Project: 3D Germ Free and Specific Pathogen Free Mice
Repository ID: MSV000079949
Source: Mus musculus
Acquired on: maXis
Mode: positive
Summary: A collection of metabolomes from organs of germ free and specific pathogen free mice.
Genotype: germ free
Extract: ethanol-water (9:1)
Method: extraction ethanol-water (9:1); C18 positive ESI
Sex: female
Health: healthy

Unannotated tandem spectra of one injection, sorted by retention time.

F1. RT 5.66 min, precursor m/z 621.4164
141.1010; 10,
159.0792; 11,
187.1120; 11,
271.0100; 14,
274.2692; 13,
296.2763; 13,
324.1557; 10,
338.0883; 11,
343.9801; 12,
400.9587; 10,
450.9734; 13,
457.0897; 12,
552.7118; 12,
621.4207; 100

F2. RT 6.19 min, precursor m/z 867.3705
191.1302; 5,
255.9305; 5,
409.7310; 4,
437.1925; 6,
450.6523; 5,
453.1654; 100,
454.1696; 30,
455.1655; 15,
472.2752; 4

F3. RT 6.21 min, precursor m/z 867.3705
437.1953; 6,
453.1661; 100,
454.1705; 26,
455.1640; 12

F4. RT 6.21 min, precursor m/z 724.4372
118.9195; 11,
159.0040; 9,
184.0710; 9,
187.2017; 9,
244.0761; 10,
250.9560; 12,
254.9997; 10,
437.1927; 100,
437.2543; 9,
437.2875; 11,
438.1960; 30,
512.1531; 10,
595.0195; 12,
681.9514; 9

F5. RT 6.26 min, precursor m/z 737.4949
84.0909; 14,
209.1223; 12,
312.1572; 13,
417.9801; 11,
437.1872; 18,
451.1499; 12,
536.0746; 12,
544.6787; 12,
548.9133; 11,
551.0997; 11,
602.9193; 13,
641.2828; 21,
683.3058; 15,
737.5049; 100

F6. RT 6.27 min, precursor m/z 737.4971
249.9644; 10,
314.1620; 10,
323.2321; 9,
336.0291; 9,
377.2030; 8,
413.2787; 8,
437.1850; 19,
534.7723; 8,
569.0174; 8,
577.0306; 9,
595.1101; 9,
618.1744; 8,
647.1727; 9,
737.4991; 100

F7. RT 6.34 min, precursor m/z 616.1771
277.2272; 15,
300.8863; 11,
337.0991; 13,
352.8036; 11,
426.0386; 12,
435.2828; 11,
451.1007; 13,
470.0455; 12,
489.2040; 11,
557.1660; 45,
558.1704; 21,
588.1115; 11,
614.1754; 14,
616.1757; 100

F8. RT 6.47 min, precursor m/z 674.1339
142.9488; 10,
404.9172; 11,
521.1385; 11,
539.1469; 12,
594.1670; 14,
614.1779; 13,
615.1799; 15,
616.1737; 100,
617.1782; 62,
618.1744; 22,
638.1494; 11,
638.1946; 11,
656.1760; 21,
657.1714; 12

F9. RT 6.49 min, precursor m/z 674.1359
311.1298; 9,
358.1591; 8,
410.2387; 10,
521.1429; 10,
557.1707; 11,
594.1730; 24,
601.4622; 8,
612.1705; 8,
614.1825; 9,
616.1790; 100,
617.1790; 37,
618.1796; 11,
656.1653; 14,
657.2089; 9

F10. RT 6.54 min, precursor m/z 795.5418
169.0352; 11,
372.0746; 13,
378.2736; 12,
399.7012; 11,
546.8939; 10,
585.3121; 9,
597.2852; 11,
598.1551; 10,
614.2029; 10,
616.1734; 10,
676.3502; 11,
679.1810; 11,
736.9954; 10,
795.5452; 100

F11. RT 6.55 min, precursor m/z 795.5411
117.0969; 11,
166.0941; 12,
382.2312; 9,
408.1829; 9,
464.9164; 9,
507.2022; 9,
543.0283; 9,
589.3153; 10,
606.5562; 10,
614.2521; 10,
616.1840; 18,
616.7574; 9,
678.1465; 13,
795.5412; 100

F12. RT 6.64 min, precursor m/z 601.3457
149.0609; 11,
184.0708; 12,
209.1110; 11,
245.1423; 11,
301.1753; 13,
320.2200; 11,
321.2452; 11,
323.1602; 100,
324.1673; 39,
335.1668; 14,
341.1727; 13,
460.0692; 12,
483.2491; 17,
598.3648; 15

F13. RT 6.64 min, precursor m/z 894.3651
104.1190; 8,
244.9805; 8,
316.8991; 12,
557.0146; 8,
614.1934; 25,
615.1202; 9,
615.1818; 14,
616.1776; 100,
617.1794; 58,
617.2964; 15,
618.1870; 22,
618.3240; 8,
689.7911; 12,
728.5264; 8

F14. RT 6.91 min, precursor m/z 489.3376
163.0827; 9,
163.1106; 13,
216.1426; 10,
244.8934; 11,
357.1511; 9,
371.1636; 17,
387.1481; 10,
402.1664; 12,
419.1805; 21,
419.2984; 11,
423.1701; 10,
437.1862; 13,
442.1919; 10,
489.3387; 100

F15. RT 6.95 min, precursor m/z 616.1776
146.9862; 5,
228.1317; 3,
235.9649; 4,
440.2193; 4,
459.2474; 4,
498.1442; 4,
513.2068; 4,
555.1730; 5,
557.1597; 28,
557.9402; 3,
558.1673; 19,
559.1782; 6,
614.1780; 10,
616.1770; 100

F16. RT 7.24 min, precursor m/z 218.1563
91.0639; 17,
92.0634; 14,
103.0631; 15,
105.0791; 18,
131.0794; 15,
132.0589; 14,
144.0607; 14,
144.0870; 15,
160.1000; 19,
173.0870; 15,
188.1080; 40,
202.1259; 100,
203.1326; 38,
218.1563; 27

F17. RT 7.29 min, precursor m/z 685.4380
140.0754; 7,
209.1192; 7,
343.2163; 15,
349.2090; 10,
363.2475; 12,
364.1833; 7,
365.1343; 90,
365.2060; 100,
366.1369; 20,
366.2064; 23,
367.2243; 19,
367.2891; 7,
381.1962; 13,
605.4185; 7

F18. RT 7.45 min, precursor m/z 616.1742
85.1093; 14,
88.0590; 15,
209.1311; 15,
287.9558; 15,
295.1172; 15,
335.1271; 18,
337.1030; 16,
345.2407; 15,
483.3113; 16,
539.1492; 15,
557.1576; 30,
558.1597; 17,
614.1797; 17,
616.1766; 100

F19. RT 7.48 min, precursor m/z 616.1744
147.0799; 12,
164.9284; 11,
168.0676; 13,
171.0077; 13,
303.2279; 13,
322.1009; 11,
337.1113; 17,
346.2362; 12,
546.3832; 14,
555.1555; 14,
557.1597; 44,
557.5449; 11,
558.1621; 12,
616.1790; 100

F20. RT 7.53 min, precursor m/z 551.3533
121.0663; 17,
123.1265; 15,
209.1141; 16,
214.9929; 15,
263.0423; 13,
267.0551; 13,
274.2231; 15,
277.2288; 13,
302.1446; 14,
337.2519; 13,
398.7130; 13,
425.2174; 13,
489.2780; 15,
551.3552; 100

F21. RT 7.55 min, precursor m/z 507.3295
96.9321; 13,
136.0588; 12,
143.0772; 14,
208.9591; 12,
216.9298; 15,
235.1300; 19,
261.1888; 14,
302.9032; 11,
311.0212; 12,
329.2040; 13,
364.1960; 13,
421.2126; 13,
422.2186; 12,
507.3308; 100

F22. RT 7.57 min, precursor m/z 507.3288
104.1151; 12,
153.0972; 12,
243.9894; 11,
260.1394; 14,
272.1962; 15,
279.1468; 12,
322.9083; 12,
378.0002; 11,
406.2546; 16,
436.2411; 12,
450.3452; 12,
478.3521; 12,
482.5786; 11,
507.3286; 100

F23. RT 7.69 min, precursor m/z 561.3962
164.9322; 22,
173.0856; 12,
183.1254; 12,
259.1299; 13,
266.9184; 11,
283.1524; 11,
291.2371; 12,
294.1811; 15,
341.2092; 13,
395.1719; 12,
415.2173; 11,
416.2265; 12,
417.2329; 12,
561.3950; 100

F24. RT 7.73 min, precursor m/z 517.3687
100.0922; 12,
115.0263; 12,
138.9580; 13,
143.0188; 21,
162.0157; 14,
174.1332; 11,
293.1807; 10,
333.2333; 14,
340.2072; 11,
393.1866; 10,
421.2256; 11,
434.2080; 9,
435.0700; 10,
517.3703; 100

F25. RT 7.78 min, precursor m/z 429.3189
124.1233; 4,
195.9365; 4,
233.0579; 4,
254.1469; 6,
309.1905; 5,
311.2807; 4,
324.3271; 4,
347.3103; 4,
386.1966; 5,
387.1761; 4,
393.3295; 4,
404.0339; 5,
414.2628; 3,
429.3171; 100

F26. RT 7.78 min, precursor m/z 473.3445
145.9950; 8,
185.9611; 7,
190.9629; 6,
192.1101; 9,
195.9838; 7,
288.9659; 7,
320.2668; 6,
324.3315; 8,
353.1709; 6,
363.1573; 10,
388.1624; 8,
451.2061; 8,
467.0075; 10,
473.3448; 100

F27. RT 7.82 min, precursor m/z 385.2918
107.0558; 4,
107.0908; 4,
109.1057; 3,
131.0942; 4,
168.0752; 3,
174.1279; 3,
269.2845; 4,
309.1722; 4,
324.3264; 19,
325.3312; 6,
326.3338; 3,
328.0860; 3,
368.1129; 3,
385.2934; 100

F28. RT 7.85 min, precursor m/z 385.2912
95.0933; 5,
153.1287; 5,
207.2179; 4,
247.0253; 4,
284.1498; 6,
303.7192; 5,
321.1878; 5,
324.3266; 27,
325.3297; 7,
331.1968; 5,
337.2074; 6,
349.2865; 5,
383.2928; 5,
385.2905; 100

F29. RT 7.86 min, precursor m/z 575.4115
133.0908; 11,
164.9254; 11,
165.9276; 10,
182.1286; 10,
203.0641; 9,
297.2384; 18,
305.2454; 15,
317.1996; 11,
333.2330; 11,
385.1787; 12,
394.0264; 12,
517.2437; 12,
560.3263; 10,
575.4141; 100

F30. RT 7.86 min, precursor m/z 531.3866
47.0308; 14,
115.0262; 12,
147.1207; 13,
161.1009; 11,
172.1218; 11,
184.0787; 14,
258.1865; 12,
284.0929; 15,
299.1499; 11,
315.1848; 11,
323.1645; 18,
343.1799; 12,
474.3071; 11,
531.3866; 100

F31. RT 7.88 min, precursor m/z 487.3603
121.1120; 10,
135.1280; 11,
147.0677; 10,
185.1185; 11,
219.1865; 9,
221.0799; 10,
239.0246; 10,
247.2067; 10,
281.1055; 9,
313.2786; 9,
359.1369; 11,
371.1664; 9,
453.2635; 9,
487.3592; 100

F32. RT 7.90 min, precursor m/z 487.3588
157.0225; 6,
158.9688; 6,
176.1194; 5,
177.0915; 6,
194.9413; 6,
200.9709; 5,
302.1662; 5,
312.1751; 5,
423.2478; 5,
432.5158; 7,
440.2603; 5,
467.0072; 5,
467.2731; 6,
487.3597; 100

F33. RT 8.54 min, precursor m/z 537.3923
169.0997; 8,
177.1177; 8,
208.1059; 10,
222.1244; 9,
281.2988; 10,
333.2585; 9,
340.1816; 9,
346.1951; 9,
353.2730; 12,
371.1970; 8,
397.0983; 10,
473.1563; 8,
535.3228; 14,
537.3917; 100

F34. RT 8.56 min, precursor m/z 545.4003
80.9601; 8,
120.0926; 10,
186.9674; 7,
217.0725; 9,
262.1107; 9,
293.2110; 7,
295.0109; 7,
315.0964; 9,
330.9435; 7,
343.2350; 7,
378.3429; 7,
412.3014; 8,
490.5747; 8,
545.4006; 100

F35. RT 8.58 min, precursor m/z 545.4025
101.0670; 13,
119.0951; 12,
129.0925; 14,
149.1410; 12,
184.0762; 13,
299.1263; 14,
337.7629; 12,
341.2424; 15,
413.8940; 13,
436.2238; 11,
447.2679; 14,
447.3122; 12,
467.3375; 13,
545.4017; 100

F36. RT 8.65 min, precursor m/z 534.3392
87.0567; 13,
143.0205; 23,
145.0214; 16,
165.0024; 12,
176.0984; 14,
220.8883; 13,
239.9387; 13,
251.0569; 16,
366.1560; 18,
422.2133; 69,
423.2177; 20,
476.3191; 13,
478.2870; 23,
534.3388; 100

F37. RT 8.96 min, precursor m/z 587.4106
149.1384; 27,
153.0592; 23,
189.1286; 24,
218.1224; 23,
219.1512; 23,
242.1191; 30,
261.1367; 23,
280.1479; 24,
361.1287; 22,
421.2551; 100,
431.2925; 24,
505.3461; 21,
585.3949; 28,
587.4127; 92

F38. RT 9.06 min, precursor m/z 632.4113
149.0386; 12,
195.1379; 14,
213.1193; 19,
242.2960; 12,
251.0921; 25,
460.2669; 13,
461.2719; 18,
520.2783; 29,
521.2836; 13,
570.3790; 14,
572.3851; 40,
576.3825; 17,
630.3995; 21,
632.4116; 100

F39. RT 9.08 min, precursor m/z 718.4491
101.0888; 12,
125.0303; 13,
218.1282; 14,
219.1158; 13,
279.0894; 16,
331.1823; 13,
403.3816; 13,
408.3394; 13,
538.3828; 15,
546.2969; 12,
592.3302; 13,
658.4221; 22,
659.4233; 27,
718.4459; 100

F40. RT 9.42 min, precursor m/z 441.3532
109.0662; 12,
142.9485; 10,
149.0511; 11,
153.0771; 10,
171.1064; 12,
213.0500; 13,
222.1127; 10,
241.0418; 14,
245.1670; 12,
311.1432; 11,
328.1941; 15,
357.3387; 12,
421.3316; 13,
441.3532; 100

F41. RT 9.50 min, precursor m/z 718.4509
93.0442; 15,
117.0991; 15,
121.1077; 14,
151.0818; 16,
159.0840; 15,
209.1425; 18,
314.1695; 16,
337.1044; 16,
354.1929; 15,
487.3286; 17,
551.3287; 16,
658.4252; 19,
659.4483; 16,
718.4527; 100

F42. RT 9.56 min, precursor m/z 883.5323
184.0798; 8,
271.1574; 8,
305.9865; 7,
393.7592; 7,
460.6797; 8,
487.1700; 8,
497.3801; 7,
528.2966; 7,
533.3501; 7,
551.3574; 12,
620.2739; 8,
637.2961; 13,
639.2979; 8,
883.5331; 100

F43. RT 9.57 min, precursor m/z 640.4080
87.0514; 35,
199.1041; 14,
200.1222; 14,
203.1355; 32,
211.0982; 17,
229.1472; 15,
237.1155; 14,
322.1330; 13,
474.2731; 15,
487.3404; 15,
501.1815; 13,
637.3965; 34,
638.3928; 23,
640.4061; 100

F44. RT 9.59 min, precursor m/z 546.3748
183.0676; 24,
185.0832; 11,
201.0777; 9,
210.1180; 7,
243.0797; 7,
314.1686; 7,
360.2414; 7,
434.2524; 8,
435.2463; 10,
488.2856; 8,
489.3164; 13,
543.4238; 10,
544.3558; 16,
546.3725; 100

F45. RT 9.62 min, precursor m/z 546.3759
93.0845; 11,
181.0948; 15,
183.0723; 16,
185.0893; 12,
201.0770; 14,
432.2327; 11,
434.2493; 22,
435.2426; 11,
437.2122; 14,
489.3190; 15,
543.4244; 13,
544.3670; 13,
544.3745; 21,
546.3738; 100

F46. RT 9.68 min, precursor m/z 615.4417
80.9531; 9,
111.0891; 9,
124.0886; 9,
133.1161; 11,
164.9103; 10,
184.8915; 13,
253.2218; 8,
267.1230; 8,
311.2976; 8,
396.2633; 8,
412.4312; 9,
558.1598; 15,
613.2112; 9,
615.4434; 100

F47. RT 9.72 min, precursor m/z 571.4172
109.0703; 20,
131.0942; 16,
140.0779; 18,
149.0607; 24,
190.0926; 17,
200.1318; 15,
227.0275; 18,
235.0667; 17,
239.0651; 20,
326.1696; 18,
396.2787; 17,
510.8349; 16,
569.3812; 23,
571.4163; 100

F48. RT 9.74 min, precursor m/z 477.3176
99.1339; 10,
149.1407; 13,
153.0581; 26,
154.0598; 12,
246.1232; 11,
253.1045; 11,
266.1360; 10,
294.1751; 10,
347.3276; 13,
365.1881; 25,
418.2888; 13,
440.3096; 12,
475.3752; 13,
477.3159; 100

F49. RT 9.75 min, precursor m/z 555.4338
177.0965; 17,
181.1256; 38,
182.1393; 15,
193.1219; 11,
208.1344; 18,
209.1452; 11,
216.1030; 26,
234.1149; 40,
236.1288; 100,
239.0890; 11,
254.1380; 17,
334.1284; 33,
446.2491; 45,
447.2597; 14

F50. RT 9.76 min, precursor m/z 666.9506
87.0525; 44,
117.0980; 35,
139.0753; 40,
203.1292; 95,
229.1472; 35,
335.2176; 36,
551.3297; 80,
552.3263; 34,
607.3857; 100,
608.3945; 57,
608.4786; 36,
663.4601; 50,
663.5209; 39,
664.4575; 53

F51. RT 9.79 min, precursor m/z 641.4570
191.1495; 19,
234.1533; 24,
262.1448; 40,
278.1422; 32,
280.1555; 100,
281.1515; 23,
298.1639; 65,
299.1641; 30,
365.1917; 22,
467.2423; 20,
477.3156; 84,
478.3161; 20,
586.4030; 18,
639.4358; 31

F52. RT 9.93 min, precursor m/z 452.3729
150.0969; 6,
171.0101; 10,
189.0189; 9,
255.3020; 4,
301.1408; 45,
302.1452; 11,
413.1757; 4,
413.2668; 100,
414.2708; 35

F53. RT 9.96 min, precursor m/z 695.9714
87.0516; 60,
88.0535; 27,
200.1208; 100,
203.1292; 52,
229.1457; 36,
233.1740; 60,
258.1676; 24,
287.1769; 28,
298.8031; 25,
372.2476; 26,
413.2574; 40,
692.4755; 25,
693.4641; 25,
695.9728; 31

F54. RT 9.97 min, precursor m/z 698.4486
87.0527; 25,
99.0908; 10,
185.1210; 11,
200.1281; 17,
203.1289; 28,
229.1444; 27,
230.1408; 10,
233.1769; 13,
261.1764; 14,
319.2080; 14,
413.2721; 13,
695.3559; 13,
696.4772; 12,
698.4487; 100

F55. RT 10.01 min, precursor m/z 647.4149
105.0745; 16,
111.0536; 18,
140.0664; 15,
159.1194; 15,
184.1223; 16,
195.1831; 16,
235.1385; 21,
261.1276; 16,
301.1377; 15,
334.1998; 15,
376.1702; 15,
394.2286; 15,
513.2426; 15,
647.4158; 100

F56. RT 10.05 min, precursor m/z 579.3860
137.1340; 9,
193.0860; 10,
195.1465; 10,
203.1180; 12,
209.0762; 10,
212.1600; 9,
222.1125; 13,
292.1568; 10,
311.0027; 9,
408.4036; 10,
467.2581; 20,
576.4023; 18,
577.3765; 10,
579.3796; 100

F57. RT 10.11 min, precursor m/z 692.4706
190.8996; 22,
194.9110; 17,
315.2315; 17,
498.3337; 31,
551.3278; 31,
632.4324; 22,
632.4607; 32,
633.4560; 16,
633.4978; 20,
688.4590; 19,
689.4495; 47,
689.5159; 100,
690.5264; 38,
692.4689; 78

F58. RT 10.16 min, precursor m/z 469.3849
107.9711; 8,
132.1069; 13,
134.0237; 9,
218.2021; 9,
242.2844; 11,
269.1219; 8,
282.8150; 8,
381.3618; 8,
393.2581; 8,
465.2088; 8,
467.2218; 7,
467.3378; 8,
467.8021; 7,
469.3828; 100

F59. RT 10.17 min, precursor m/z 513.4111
97.0358; 4,
247.9703; 4,
266.2955; 5,
267.8581; 5,
283.1929; 4,
291.7974; 4,
335.2143; 4,
361.1823; 5,
381.8123; 6,
408.8023; 5,
471.4206; 4,
489.1461; 5,
511.7754; 4,
513.4122; 100

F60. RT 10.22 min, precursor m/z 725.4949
87.0529; 12,
117.0966; 6,
200.1223; 7,
203.1341; 14,
204.1332; 5,
229.1453; 5,
551.3278; 5,
607.3899; 13,
663.4542; 24,
664.4592; 16,
685.4357; 100,
686.4388; 56,
687.4470; 9,
722.5135; 7

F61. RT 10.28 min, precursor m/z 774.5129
87.0548; 7,
110.0804; 5,
115.0968; 5,
117.0605; 5,
184.0763; 5,
233.1972; 6,
279.1198; 8,
288.1599; 5,
334.1653; 15,
352.1844; 5,
611.1876; 5,
658.4445; 5,
772.4936; 16,
774.5121; 100

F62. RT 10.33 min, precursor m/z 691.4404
205.0829; 13,
223.0999; 11,
251.0941; 23,
269.1061; 12,
357.1351; 11,
376.8285; 15,
386.1972; 15,
517.3221; 14,
579.3077; 17,
628.4575; 15,
632.4394; 14,
688.4716; 100,
689.4727; 55,
691.4359; 57

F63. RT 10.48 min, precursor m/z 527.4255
121.1121; 11,
177.1178; 12,
190.9009; 17,
191.9086; 11,
221.0800; 11,
255.2248; 12,
278.1705; 12,
285.1360; 11,
321.1774; 12,
331.1754; 13,
340.2112; 12,
459.3230; 11,
484.3563; 12,
527.4260; 100

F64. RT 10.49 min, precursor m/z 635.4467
118.0907; 15,
131.0738; 12,
154.0897; 14,
254.2826; 12,
267.1393; 13,
297.1183; 12,
409.1920; 12,
505.3174; 14,
521.3082; 17,
523.3158; 30,
561.0472; 15,
632.4067; 13,
633.4314; 46,
635.4482; 100

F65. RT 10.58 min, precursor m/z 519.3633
129.0381; 11,
175.0760; 10,
245.1186; 9,
301.1989; 10,
349.1638; 11,
393.1074; 11,
407.2391; 41,
407.2955; 11,
408.2421; 15,
471.3374; 10,
517.3179; 15,
517.3817; 19,
517.4221; 10,
519.3644; 100

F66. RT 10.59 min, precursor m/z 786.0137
87.0541; 31,
124.0897; 40,
170.8619; 20,
186.1258; 21,
200.1261; 30,
203.1274; 47,
258.1710; 21,
446.9919; 20,
468.2395; 23,
493.6616; 19,
782.5482; 19,
783.5625; 33,
784.0486; 21,
786.0147; 100

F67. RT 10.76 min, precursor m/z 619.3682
167.1100; 20,
218.9186; 18,
227.1892; 18,
357.1241; 22,
367.2511; 17,
371.2390; 24,
447.2189; 17,
448.3378; 20,
559.5068; 27,
560.4250; 26,
585.4175; 24,
589.4356; 17,
617.3984; 32,
619.3655; 100

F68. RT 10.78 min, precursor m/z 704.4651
157.1283; 27,
200.8606; 18,
206.1395; 14,
207.1405; 14,
218.9257; 13,
235.1525; 15,
424.8105; 14,
429.2736; 13,
463.3529; 15,
545.3557; 14,
701.5053; 100,
701.5685; 20,
702.5112; 79,
704.4685; 50

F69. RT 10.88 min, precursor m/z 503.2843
189.0914; 20,
199.1129; 16,
245.1427; 18,
301.2138; 18,
369.1960; 16,
393.2467; 15,
399.2396; 14,
457.2709; 24,
458.3979; 16,
459.3496; 17,
501.2936; 18,
501.3622; 24,
501.4245; 23,
503.2833; 100

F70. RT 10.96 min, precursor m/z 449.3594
90.9873; 18,
116.0821; 20,
121.0687; 18,
148.9884; 13,
159.1196; 12,
184.8947; 11,
186.8921; 11,
281.1398; 12,
281.1764; 12,
285.1234; 13,
313.0509; 11,
322.9798; 12,
447.2984; 21,
449.3611; 100

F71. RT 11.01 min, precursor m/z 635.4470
80.9584; 7,
282.2029; 6,
286.8502; 7,
478.3460; 6,
482.5344; 7,
510.5654; 10,
521.3049; 17,
522.3033; 23,
523.3250; 34,
599.3465; 7,
622.1598; 6,
633.4327; 70,
633.7762; 7,
635.4465; 100

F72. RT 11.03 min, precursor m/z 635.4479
87.0547; 3,
244.2652; 3,
338.2743; 3,
371.1625; 4,
391.1750; 3,
409.1884; 4,
510.5656; 4,
521.3087; 10,
522.3101; 5,
523.3218; 8,
524.3260; 6,
525.3240; 3,
633.4312; 31,
635.4467; 100

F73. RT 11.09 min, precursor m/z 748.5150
99.0825; 46,
157.1293; 100,
158.9710; 44,
165.9327; 48,
206.1405; 77,
220.9970; 54,
248.1293; 45,
270.8817; 43,
275.1350; 43,
278.1934; 41,
337.2218; 47,
363.2394; 44,
473.0652; 42,
746.3224; 49

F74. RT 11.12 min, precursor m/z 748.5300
115.0883; 10,
207.1155; 10,
246.0927; 10,
313.1984; 12,
321.1957; 10,
330.1553; 12,
331.1579; 14,
544.6428; 11,
555.4057; 13,
666.5287; 10,
688.5077; 50,
689.5233; 31,
690.5204; 14,
748.5272; 100

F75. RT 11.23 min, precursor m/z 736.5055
132.9947; 30,
184.0816; 28,
200.1292; 35,
218.9160; 28,
237.0804; 48,
278.0580; 30,
308.1573; 42,
419.0988; 29,
430.3852; 29,
563.3552; 34,
732.5195; 30,
733.4845; 46,
734.5215; 52,
736.5032; 100

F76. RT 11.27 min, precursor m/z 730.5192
189.0113; 14,
222.1625; 14,
239.0961; 14,
294.1368; 18,
297.1004; 13,
385.7401; 14,
391.2788; 26,
392.2847; 17,
685.4429; 14,
687.4208; 14,
727.4792; 18,
728.4750; 18,
728.5093; 16,
730.5184; 100

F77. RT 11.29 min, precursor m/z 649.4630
135.0999; 4,
139.0791; 4,
149.0652; 5,
213.0750; 14,
214.0845; 5,
294.1324; 4,
341.2744; 4,
365.1914; 4,
423.1973; 4,
535.3125; 6,
537.3369; 7,
538.3394; 7,
647.4445; 47,
649.4620; 100

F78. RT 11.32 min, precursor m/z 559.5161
172.0389; 19,
184.8918; 15,
207.1040; 16,
226.1215; 18,
272.2781; 15,
284.8111; 15,
295.1587; 22,
389.1812; 17,
393.1244; 15,
500.3904; 19,
515.3187; 32,
515.4293; 16,
557.4457; 28,
559.5135; 100

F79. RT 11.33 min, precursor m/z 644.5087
87.0530; 12,
121.0730; 13,
154.9968; 15,
157.1370; 13,
185.0838; 21,
193.0560; 14,
211.0598; 13,
212.8793; 13,
213.0771; 100,
284.8178; 13,
423.1946; 33,
479.2827; 13,
535.3299; 17,
641.4305; 16

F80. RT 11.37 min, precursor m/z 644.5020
167.0722; 17,
195.0689; 27,
213.0788; 100,
214.0812; 20,
229.0724; 18,
231.0855; 21,
343.2148; 34,
391.2807; 28,
423.2020; 20,
483.1801; 19,
533.3654; 17,
535.3246; 26,
536.3199; 20,
589.4337; 19

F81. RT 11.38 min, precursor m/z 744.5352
105.0619; 6,
186.8776; 6,
244.1312; 7,
251.0960; 7,
258.1671; 7,
259.1645; 5,
291.7523; 5,
293.7284; 5,
308.1561; 10,
309.1552; 10,
381.1626; 6,
684.5110; 9,
742.5179; 34,
744.5378; 100

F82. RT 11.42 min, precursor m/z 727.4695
87.0583; 42,
158.9715; 44,
190.9402; 41,
203.1348; 44,
210.1380; 43,
223.1593; 46,
294.1320; 97,
345.0343; 39,
424.2720; 45,
472.9872; 50,
575.9614; 40,
670.9063; 43,
683.9858; 41,
685.4347; 100

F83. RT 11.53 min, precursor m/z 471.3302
45.9807; 16,
82.9541; 12,
93.9901; 12,
158.9691; 13,
198.0821; 12,
221.0097; 13,
221.1160; 14,
236.1422; 13,
279.0804; 12,
360.7069; 13,
425.2795; 14,
427.2618; 13,
469.3820; 25,
471.3268; 100

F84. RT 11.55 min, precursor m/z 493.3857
138.1089; 11,
138.9113; 13,
177.1709; 11,
181.1324; 11,
184.9295; 13,
259.1300; 12,
269.1362; 26,
292.9393; 10,
361.2010; 10,
363.1644; 11,
381.2614; 100,
381.3267; 12,
382.2625; 55,
493.3855; 97

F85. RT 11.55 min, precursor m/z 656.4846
87.0566; 10,
96.9339; 9,
159.9729; 9,
170.1692; 10,
234.1087; 10,
264.1225; 10,
371.1592; 12,
414.2222; 9,
425.8815; 10,
432.2331; 14,
544.3625; 27,
545.3627; 17,
546.3756; 25,
656.4875; 100

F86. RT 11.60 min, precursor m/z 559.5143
90.9874; 41,
158.9718; 24,
169.0540; 57,
175.0429; 24,
184.8941; 40,
216.9272; 22,
269.1323; 22,
451.3053; 26,
453.7015; 25,
511.4485; 21,
513.4689; 23,
515.3169; 39,
557.4440; 34,
559.5116; 100

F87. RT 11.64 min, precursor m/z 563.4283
132.9995; 15,
311.3193; 17,
330.8471; 15,
357.1581; 20,
441.3336; 17,
452.2539; 15,
452.3089; 17,
515.3165; 25,
560.3798; 20,
560.5136; 20,
561.3278; 55,
561.3951; 20,
561.5367; 23,
563.4327; 100

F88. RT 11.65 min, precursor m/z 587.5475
152.0856; 10,
215.9414; 11,
226.9557; 11,
286.9656; 11,
311.1860; 12,
391.2782; 10,
418.7741; 11,
474.6983; 11,
556.1199; 14,
584.5205; 10,
585.1984; 10,
585.5128; 12,
585.5333; 10,
587.5447; 100

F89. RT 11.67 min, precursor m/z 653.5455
190.1326; 21,
192.1439; 23,
206.9206; 16,
216.9250; 16,
264.1243; 100,
265.1259; 40,
265.1902; 15,
282.1314; 18,
379.2294; 15,
381.0005; 16,
492.3663; 14,
509.8160; 14,
546.3757; 33,
589.3882; 14

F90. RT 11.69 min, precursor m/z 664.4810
87.0583; 24,
132.9978; 26,
180.0767; 21,
226.9502; 31,
227.0907; 30,
279.1953; 21,
341.6934; 21,
475.2872; 21,
551.3384; 44,
603.4558; 22,
661.4614; 85,
662.4650; 100,
662.5131; 25,
664.4764; 43

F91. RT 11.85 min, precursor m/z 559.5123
135.0164; 24,
135.0372; 21,
148.9874; 19,
206.8966; 17,
259.1284; 17,
300.1533; 17,
331.1519; 17,
394.7904; 20,
421.3457; 18,
423.2697; 22,
457.2733; 18,
515.3187; 26,
557.4658; 21,
559.5109; 100
